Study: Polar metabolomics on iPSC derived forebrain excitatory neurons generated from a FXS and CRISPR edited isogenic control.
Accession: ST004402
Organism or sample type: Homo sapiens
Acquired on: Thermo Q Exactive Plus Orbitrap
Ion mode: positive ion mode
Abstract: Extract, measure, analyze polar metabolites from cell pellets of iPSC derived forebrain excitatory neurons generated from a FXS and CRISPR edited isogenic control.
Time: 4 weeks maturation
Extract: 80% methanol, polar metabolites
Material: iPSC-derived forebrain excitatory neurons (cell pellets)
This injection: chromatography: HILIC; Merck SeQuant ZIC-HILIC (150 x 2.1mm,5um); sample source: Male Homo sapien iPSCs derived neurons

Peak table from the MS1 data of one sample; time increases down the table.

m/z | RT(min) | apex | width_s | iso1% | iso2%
158.118 | 0.05 | 2.9e5 | 104 | - | -
210.124 | 0.10 | 3.6e4 | 19 | - | -
208.023 | 0.17 | 9.4e4 | 25 | - | -
142.061 | 0.17 | 2.6e4 | 13 | - | -
184.133 | 0.17 | 2.4e4 | 15 | - | -
212.103 | 0.20 | 8.1e4 | 34 | - | -
179.081 | 0.20 | 2.9e4 | 13 | - | -
135.081 | 0.22 | 4.0e4 | 10 | - | -
127.098 | 0.22 | 2.8e4 | 9 | - | -
164.118 | 0.22 | 2.5e4 | 16 | - | -
261.130 | 0.24 | 2.8e4 | 20 | - | -
135.055 | 0.24 | 2.8e4 | 15 | - | -
165.066 | 0.29 | 3.2e4 | 12 | - | -
123.081 | 0.32 | 3.0e4 | 20 | - | -
204.030 | 0.32 | 2.6e4 | 12 | - | -
160.967 | 0.32 | 2.3e4 | 12 | - | -
170.073 | 0.34 | 3.5e4 | 12 | - | -
171.076 | 0.34 | 3.4e4 | 50 | - | -
550.628 | 0.37 | 3.5e4 | 32 | - | -
147.080 | 0.37 | 3.2e4 | 9 | - | -
199.083 | 0.37 | 3.1e4 | 9 | - | -
107.967 | 0.37 | 3.0e4 | 22 | - | -
184.064 | 0.37 | 2.8e4 | 22 | - | -
203.107 | 0.37 | 2.7e4 | 12 | - | -
95.086 | 0.37 | 2.7e4 | 15 | - | -
182.118 | 0.41 | 3.7e4 | 86 | - | -
174.055 | 0.41 | 3.4e4 | 15 | - | -
111.044 | 0.41 | 3.3e4 | 47 | - | -
150.027 | 0.41 | 2.6e4 | 22 | - | -
197.103 | 0.41 | 2.5e4 | 10 | - | -
209.165 | 0.41 | 2.5e4 | 10 | - | -
293.222 | 0.44 | 3.2e4 | 18 | - | -
133.097 | 0.44 | 2.9e4 | 10 | - | -
154.050 | 0.44 | 2.8e4 | 23 | - | -
181.133 | 0.44 | 2.7e4 | 15 | - | -
141.139 | 0.44 | 2.4e4 | 16 | - | -
118.082 | 0.46 | 8.9e4 | 42 | - | -
130.164 | 0.46 | 3.4e4 | 15 | - | -
211.144 | 0.46 | 3.1e4 | 12 | - | -
156.138 | 0.46 | 3.0e4 | 13 | - | -
